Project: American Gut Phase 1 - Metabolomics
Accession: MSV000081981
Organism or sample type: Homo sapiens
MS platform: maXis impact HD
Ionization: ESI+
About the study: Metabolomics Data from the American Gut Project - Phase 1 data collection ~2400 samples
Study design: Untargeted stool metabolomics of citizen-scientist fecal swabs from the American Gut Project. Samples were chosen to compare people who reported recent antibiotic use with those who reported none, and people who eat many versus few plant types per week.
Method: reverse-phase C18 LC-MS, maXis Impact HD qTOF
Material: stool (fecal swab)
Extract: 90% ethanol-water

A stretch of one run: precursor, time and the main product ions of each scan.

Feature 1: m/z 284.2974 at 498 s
87.0440,50
184.1768,84
225.1023,52
241.8503,102
243.2907,76
282.2764,55
284.2970,1000

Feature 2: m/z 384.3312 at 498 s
87.0450,67
95.0900,87
109.0616,72
109.1012,51
111.0800,103
111.1167,85
131.0403,59
237.1533,64
243.1792,41
283.1972,44
298.3264,41
338.3368,144
341.1841,87
358.1419,59
384.3288,1000

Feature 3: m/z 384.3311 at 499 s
83.0868,71
97.1007,35
109.1010,43
148.1195,51
172.1305,40
212.1997,37
235.0633,41
241.0347,28
309.2510,48
338.3362,60
382.3306,49
382.4338,26
384.3300,1000

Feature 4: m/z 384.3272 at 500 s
87.0454,56
97.1002,46
98.1034,44
121.0944,73
123.1166,48
193.0979,42
197.0389,52
203.1289,62
230.2509,54
242.0900,48
259.1655,44
259.2833,40
260.1730,31
267.2584,38
285.2424,46
286.8242,44
302.1946,42
303.2999,40
333.3566,46
338.3380,100
339.3409,54
365.3147,48
382.3258,94
384.3315,1000

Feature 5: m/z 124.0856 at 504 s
123.0925,127
124.0382,55
124.0878,1000

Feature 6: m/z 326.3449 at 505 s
77.0062,66
132.0851,69
227.1821,60
243.2057,51
261.8907,69
266.2940,51
283.1263,91
283.2729,51
284.2957,591
285.3039,240
286.3093,86
291.2685,66
307.3030,57
310.2666,63
324.3348,134
326.3443,1000

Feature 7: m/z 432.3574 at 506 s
89.0565,56
97.0998,66
98.9849,1000
119.0845,42
133.0839,100
134.0909,59
135.0333,69
149.0596,78
165.0939,66
167.0710,74
178.9980,59
183.2116,47
191.1103,54
196.9790,47
197.0069,44
205.1255,56
214.9928,110
229.0062,42
267.0848,56
267.1724,47
279.2321,54
281.1015,132
311.2069,69
325.3151,81
399.7936,54
430.1438,54
430.3158,78
430.3856,54

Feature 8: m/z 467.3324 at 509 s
129.0551,60
133.0989,57
134.0887,48
141.1662,65
153.0037,57
161.1096,67
177.1160,55
187.1228,53
225.0410,57
239.1528,43
249.2482,55
252.0963,43
261.2561,62
299.0700,45
302.0585,62
349.3544,60
420.1123,57
421.3511,53
423.3542,62
429.3747,53
432.3782,62
446.3878,67
465.2700,74
467.3282,1000

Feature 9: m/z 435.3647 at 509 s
80.9802,41
85.1013,28
85.1193,31
89.0626,42
98.9843,1000
99.1187,38
100.9880,22
105.0888,26
116.9945,118
123.1062,21
147.1232,22
149.0205,42
213.0031,23
214.9881,34
226.9586,21
227.2102,32
229.0010,29
233.2251,27
267.1453,31
267.1767,55
272.9854,27
321.1296,20
375.1915,26
433.2920,42
435.3699,38

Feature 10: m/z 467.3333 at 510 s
123.1142,101
125.1307,53
133.0893,75
171.0099,57
190.0702,59
195.1274,51
201.1636,44
236.0962,46
245.2006,53
267.1436,68
268.9951,93
298.0711,93
299.0562,75
324.1224,48
337.8240,44
447.4066,112
450.3393,75
464.3831,37
465.2972,64
465.3554,119
465.5244,66
467.3381,1000

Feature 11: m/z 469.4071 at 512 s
81.0710,55
93.0672,63
117.0513,34
127.0253,38
141.1628,82
177.1088,40
178.1645,61
212.1568,47
224.0616,53
267.1518,55
282.8129,47
336.8661,78
406.3057,49
421.3469,42
421.7299,66
424.3442,51
448.0145,47
452.4497,63
466.3863,57
466.5409,273
467.3343,1000
467.5115,156

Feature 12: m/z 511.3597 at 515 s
97.1025,47
98.1003,46
98.9848,39
141.0945,49
142.0211,44
153.0510,53
160.1382,44
165.1202,37
169.1240,47
175.1333,60
183.1829,53
197.1869,40
227.2019,74
233.1772,39
236.0730,60
249.8797,42
262.2620,44
311.2987,39
323.2018,44
327.1952,44
365.3718,68
371.3043,37
402.3408,44
421.3148,35
448.2330,39
451.2124,46
496.4183,47
511.3571,1000

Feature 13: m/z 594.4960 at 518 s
86.0601,47
87.0446,113
89.0572,89
115.1157,84
117.0922,196
123.1224,50
151.1100,52
173.1502,203
174.1504,52
175.1313,91
202.1380,49
227.1989,94
233.1779,131
300.0570,60
307.2511,55
310.3104,326
311.3153,70
312.2957,81
329.3523,45
339.3263,1000
340.3297,379
340.3756,49
349.2094,50
359.1688,49
577.4761,170
591.0604,47
591.4191,62
594.4937,196

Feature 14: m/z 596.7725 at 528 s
81.0310,73
99.0827,83
103.0339,73
109.1033,112
117.0553,294
117.0930,325
125.1354,78
131.0940,78
139.1082,89
147.1153,81
175.1331,305
177.1141,91
215.1286,94
215.1610,73
229.1297,86
233.1777,76
255.2360,141
278.2024,141
301.2516,104
309.2859,81
310.3115,1000
311.2971,180
319.2460,83
327.3324,148
328.3226,89
371.2390,81
439.3512,83
593.5908,237

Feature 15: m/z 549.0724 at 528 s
99.0778,154
115.0763,213
116.0744,176
117.0890,1000
118.0929,426
125.9902,144
171.1409,686
175.1350,638
176.1371,410
203.1424,144
203.9189,202
225.2644,149
227.2026,426
233.1768,399
234.1844,223
255.2341,314
256.2344,255
271.0685,213
280.2352,144
282.2757,245
291.2189,165
310.2259,149
311.2969,505
325.2028,170
379.6562,149
483.3374,186
539.3513,207
547.4077,202

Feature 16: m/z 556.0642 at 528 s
81.0704,41
85.0647,43
99.0810,63
108.0810,41
117.0723,36
117.0884,95
124.0869,106
146.1134,40
157.9611,75
175.1336,145
176.1390,67
185.1262,57
186.1242,132
204.1549,70
216.1467,43
227.2023,101
233.1740,94
239.1801,40
244.1550,59
249.2580,48
259.8512,39
271.2623,43
371.2254,80
407.3692,44
410.4323,41
553.2900,46
553.4083,1000
554.4210,364

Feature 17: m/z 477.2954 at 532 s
86.1055,31
98.9836,1000
100.9876,34
116.9907,71
133.0847,26
177.1197,48
195.1725,35
267.1680,108
269.1688,22
309.1079,37
363.1763,45
421.2227,44
424.2290,42
424.6689,22
433.3511,34
435.3623,214
436.3476,29
437.3635,38
445.2449,34
459.3922,25
474.2804,33
474.3322,86
475.3085,64
475.4054,38
475.4457,29
477.2947,31

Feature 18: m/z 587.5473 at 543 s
81.0354,57
87.0500,38
101.0960,42
115.0787,39
117.0921,111
157.0985,50
172.1474,53
227.1958,36
232.1951,35
233.1758,38
238.1566,32
244.9315,32
267.1728,59
346.3129,45
363.0497,48
431.9818,36
438.7904,39
445.2770,39
475.1903,81
531.2748,56
532.2573,44
550.5112,41
558.0215,45
583.4001,36
584.3163,41
585.4128,77
585.4654,60
587.5521,1000

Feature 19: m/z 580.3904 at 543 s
75.0426,88
101.0505,85
117.0928,427
137.1041,114
152.1404,101
157.1242,91
175.1349,104
233.1735,117
255.2350,371
256.2388,114
259.8487,98
272.1392,114
282.2789,319
296.2538,234
299.7273,117
310.2697,85
310.3157,117
324.2875,134
341.3293,88
351.7054,127
402.4238,114
409.2613,85
496.8317,94
535.5105,85
562.4938,111
568.5302,98
578.4121,222
580.3897,1000

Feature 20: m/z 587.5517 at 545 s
83.0910,61
87.0823,54
101.0597,38
115.0728,74
117.0903,44
133.0891,36
137.1374,48
170.1091,44
175.1323,89
199.1489,36
199.1702,42
245.9336,44
303.8632,41
305.2120,41
310.1597,49
345.3430,44
353.2365,36
389.2531,47
414.2576,35
435.3564,35
531.2454,36
532.2296,49
584.3515,44
585.3958,71
585.4483,68
585.5834,45
586.0482,73
587.5532,1000

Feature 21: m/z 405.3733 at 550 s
89.0627,54
97.1036,56
153.1252,60
177.0921,35
195.1273,52
223.1183,44
243.1043,42
323.1657,39
327.2099,33
360.1775,35
405.3723,1000

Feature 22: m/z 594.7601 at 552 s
115.0788,140
117.0916,581
118.0967,105
146.1160,76
153.0468,69
175.1326,291
185.9891,69
186.1293,238
190.1060,64
195.1456,76
199.1700,66
203.0985,64
207.1323,80
215.1478,73
227.2090,114
233.1754,119
251.1985,71
255.1537,101
291.2159,126
300.7396,87
310.3141,1000
311.3088,307
312.3216,78
408.3062,85
487.3263,66
499.8511,66
545.3513,78
591.7605,119

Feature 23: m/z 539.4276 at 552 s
87.0445,151
88.0488,68
133.0841,85
143.1083,55
186.0540,49
191.1751,51
196.1229,62
200.1711,51
210.0250,49
223.0647,76
225.0493,55
239.1448,53
253.0185,68
255.2310,62
256.2738,62
281.2892,98
282.2785,1000
283.2807,217
284.2910,47
299.3189,106
300.2988,81
310.3256,53
371.1086,81
373.1072,93
455.2935,55
537.2605,127
537.5310,367
539.4287,970

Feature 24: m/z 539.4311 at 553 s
87.0459,132
88.0503,76
102.0779,94
117.0867,114
221.1260,97
229.9486,91
239.0928,109
256.2599,103
269.0139,97
271.2694,79
282.2811,1000
283.1836,73
283.2852,496
297.1758,88
299.3066,246
300.2975,79
301.1527,88
302.0562,82
359.2535,82
372.0887,88
520.5505,76
523.3840,117
536.4779,82
537.3243,91
537.3544,114
537.5328,472
537.6204,106
539.4242,542

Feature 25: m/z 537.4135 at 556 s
87.0427,123
99.1197,111
101.0706,43
102.0771,67
177.1083,41
183.0580,41
203.1297,36
205.1088,43
207.0328,36
223.0587,39
227.2162,64
244.8124,43
252.0607,43
255.2100,43
255.2499,85
281.2973,108
282.1509,41
282.2816,470
283.2845,102
284.3011,54
285.0442,36
299.3031,141
300.2867,69
355.0625,54
371.1003,74
475.2928,66
517.4603,51
537.4171,1000

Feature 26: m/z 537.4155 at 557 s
82.0745,24
87.0439,42
103.0776,27
175.1436,34
208.0361,47
223.0662,38
275.2882,38
278.1715,31
279.2361,24
281.1656,20
281.3017,97
282.2795,414
283.3004,47
295.2422,21
299.3069,86
310.3125,22
311.2939,39
312.2990,30
326.2622,33
337.2089,21
357.0530,28
371.1017,42
373.1002,39
453.1237,33
497.2781,33
499.2685,26
528.8694,25
537.4157,1000

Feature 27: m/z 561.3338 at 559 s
87.0447,61
93.0695,43
124.0888,88
134.0892,57
145.1031,47
155.1084,51
281.2857,90
282.2807,689
283.2878,43
296.2734,47
299.3050,137
301.2582,51
310.3092,869
311.3188,84
327.3338,57
461.3431,82
502.3112,51
517.2821,49
551.3840,74
552.9542,65
558.3704,51
559.2309,51
559.2944,45
559.3326,96
559.3902,565
559.5257,70
559.5854,76
561.3285,1000

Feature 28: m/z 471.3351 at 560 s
133.0686,71
137.0109,99
289.1830,86
299.2486,77
335.2190,68
363.1611,68
369.2234,80
400.0481,136
443.3253,96
451.2090,59
453.3489,99
468.4094,74
468.5296,139
469.2866,49
469.4447,65
471.3294,1000

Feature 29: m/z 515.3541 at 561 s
89.0585,82
98.9845,111
115.0767,97
124.1136,57
177.1173,57
225.0423,60
256.2618,65
274.2517,62
283.2592,62
403.8434,57
408.0449,94
435.3411,68
450.4220,68
467.3576,51
469.4256,71
476.4902,60
494.4840,71
512.5208,119
513.3360,45
513.3738,105
513.4590,54
513.5052,173
515.3525,1000

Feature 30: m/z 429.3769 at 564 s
101.0592,92
119.0878,67
121.0987,64
131.0873,129
137.1276,70
159.1171,59
163.1106,146
165.0918,1000
166.1309,90
167.0712,171
175.1148,154
177.0847,109
181.0804,70
187.1545,70
205.1252,297
206.1194,70
215.1408,81
219.1401,188
247.1740,132
331.2669,64
345.2842,104
373.2798,62
385.3406,84
386.3486,126
426.2952,104
427.3097,218
427.3725,62
427.4044,73

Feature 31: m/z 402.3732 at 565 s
95.0916,66
117.0680,73
135.0814,76
135.1185,82
150.1304,57
151.1539,97
193.1897,76
207.1977,51
219.0721,88
230.1372,73
323.1015,82
345.1742,48
369.3497,57
400.3004,69
402.3761,1000

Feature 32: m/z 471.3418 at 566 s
98.9849,44
104.9923,134
119.0092,37
154.0091,53
163.0544,53
309.2237,61
420.7225,46
424.2905,37
425.1567,46
425.3322,37
425.8208,48
427.2764,46
469.2700,44
471.3348,1000

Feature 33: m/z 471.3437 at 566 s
98.9847,938
113.0684,875
151.0742,844
210.1621,1000
214.2529,719
245.1548,813
320.2086,813
331.7740,782
337.2846,1000
353.2656,562
394.6988,625
403.3030,625
411.3282,531
412.3190,656
419.2181,594
423.1935,531
423.3342,594
457.7165,938
468.4791,906
469.2919,719

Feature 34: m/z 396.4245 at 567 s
125.0010,66
144.1399,69
145.1426,122
186.1860,77
227.1856,48
271.1177,54
394.3576,54
396.4189,1000

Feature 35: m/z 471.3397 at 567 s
87.0452,50
165.0863,44
231.1134,30
349.1703,29
417.6896,61
428.3577,24
468.4110,41
469.3544,32
469.4385,24
471.3354,1000

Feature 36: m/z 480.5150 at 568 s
89.0583,43
95.0824,83
96.9219,32
136.1248,33
169.1990,53
175.1387,32
197.8805,36
228.2116,42
271.2688,28
284.2962,42
296.2481,36
311.1348,26
312.2638,26
325.2224,45
415.2707,24
435.3571,34
436.3614,30
461.3317,28
474.9749,22
476.7171,37
477.4073,32
477.5254,22
478.3984,43
478.4470,25
478.5421,47
480.5177,1000

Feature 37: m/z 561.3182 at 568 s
124.0865,224
138.0910,57
151.1144,60
173.1318,67
238.2815,95
252.2667,57
263.2306,67
264.2580,81
264.2766,81
265.2163,64
279.2310,83
281.2988,64
282.2803,202
283.2831,86
285.2585,67
297.2968,64
299.3035,231
303.2671,62
310.3114,441
450.2341,64
496.4439,57
515.3134,62
524.4951,74
544.5038,229
558.3725,74
559.3795,1000
559.4709,95
559.5151,207

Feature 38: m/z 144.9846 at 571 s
81.0685,72
86.0661,147
121.9653,1000
123.9662,61
131.9624,86
144.9823,296

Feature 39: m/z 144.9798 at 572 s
121.9658,1000
122.9699,55
123.9583,57
131.9376,41
131.9595,154

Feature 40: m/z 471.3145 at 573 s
95.0120,844
195.1283,844
205.0898,1000
319.3375,813
407.1946,844
410.4828,594
423.3175,594
427.2780,937
466.5461,594
468.3882,813
469.2834,531
469.3432,781

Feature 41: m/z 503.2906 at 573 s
89.0583,91
179.1191,52
288.1552,79
353.2373,61
382.0544,91
403.2505,94
438.1948,52
457.2716,137
458.2789,88
459.2816,70
487.2725,58
501.3279,64
501.3588,61
503.2898,1000

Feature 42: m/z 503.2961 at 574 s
87.0450,159
168.1087,224
198.0770,280
263.1992,150
393.1614,1000
399.2552,234
401.3206,234
409.2699,187
463.2995,215
500.3607,215
500.4982,206
501.1779,159
501.3088,168
501.3606,364

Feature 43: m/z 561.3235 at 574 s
85.1020,72
99.0403,52
124.0937,39
125.0875,52
131.1052,43
159.0989,66
167.0659,47
223.1575,72
259.2437,56
264.2702,41
282.2789,334
299.3029,78
300.1466,54
309.3160,54
310.3084,231
327.3306,58
412.2665,45
440.0963,58
479.3282,35
487.3131,43
513.3623,58
513.3955,56
515.3190,97
516.3172,56
517.4400,47
559.3819,914
559.5278,155
561.3228,1000

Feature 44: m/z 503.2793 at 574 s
99.1184,53
131.0370,59
311.2894,53
315.1793,70
341.1867,65
411.2701,98
429.2812,53
457.2755,233
458.2565,70
458.2943,62
459.3516,45
487.3807,45
495.8297,65
498.9771,51
500.4413,48
501.2914,62
501.3560,90
503.2856,1000

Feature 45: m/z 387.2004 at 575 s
83.0830,53
167.1433,66
283.1440,64
312.0950,78
341.1881,238
368.3739,91
385.1793,53
385.2541,233
385.2981,172
387.1959,1000

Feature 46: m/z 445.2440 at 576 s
111.1211,98
137.0613,51
139.0795,58
165.0892,49
213.1603,56
218.1894,38
285.0092,36
290.2890,68
295.1936,60
299.1414,53
386.0403,68
399.2442,115
417.3736,34
427.3243,47
443.2361,43
443.2789,92
443.3353,519
445.2398,1000

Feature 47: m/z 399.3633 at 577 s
97.0640,343
109.0640,248
110.0754,90
123.0824,90
128.0639,78
133.0872,113
134.1101,99
163.1496,93
177.1633,57
187.1463,102
189.1669,75
199.0733,75
199.1454,93
215.1849,66
227.1808,78
233.1119,54
233.2296,81
237.1449,69
255.2117,78
273.2238,75
299.1586,152
323.1855,63
336.3385,131
341.0284,66
341.3039,57
388.8372,125
397.2968,81
399.3652,1000

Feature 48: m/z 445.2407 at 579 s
93.0719,69
119.0793,57
147.0644,55
151.0725,89
157.0685,39
193.0844,67
194.0879,39
205.1236,64
225.0421,57
295.1903,41
307.2862,44
320.2126,69
385.1855,48
399.2307,177
399.2568,147
401.2358,55
417.3736,112
443.2998,161
443.3380,204
443.4272,67
445.2407,1000

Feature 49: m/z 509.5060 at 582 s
134.0872,31
136.1042,28
165.0559,30
205.1029,33
212.2136,33
225.2328,47
226.2169,54
226.2396,29
253.2643,205
254.2501,531
255.2481,59
271.2765,288
272.2872,28
281.2802,76
282.2796,382
283.1803,31
283.2651,120
299.2659,38
299.3063,117
308.2238,25
310.3047,54
311.3134,29
381.1334,38
468.3537,31
506.5382,52
507.3152,35
507.4532,34
509.5078,1000

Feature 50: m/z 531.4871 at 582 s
198.0817,44
226.7463,44
302.3416,44
408.2621,76
464.9891,39
528.5235,59
529.3323,78
529.3746,68
531.4889,1000

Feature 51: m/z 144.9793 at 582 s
121.9450,28
121.9666,1000
123.9623,36
131.9653,129
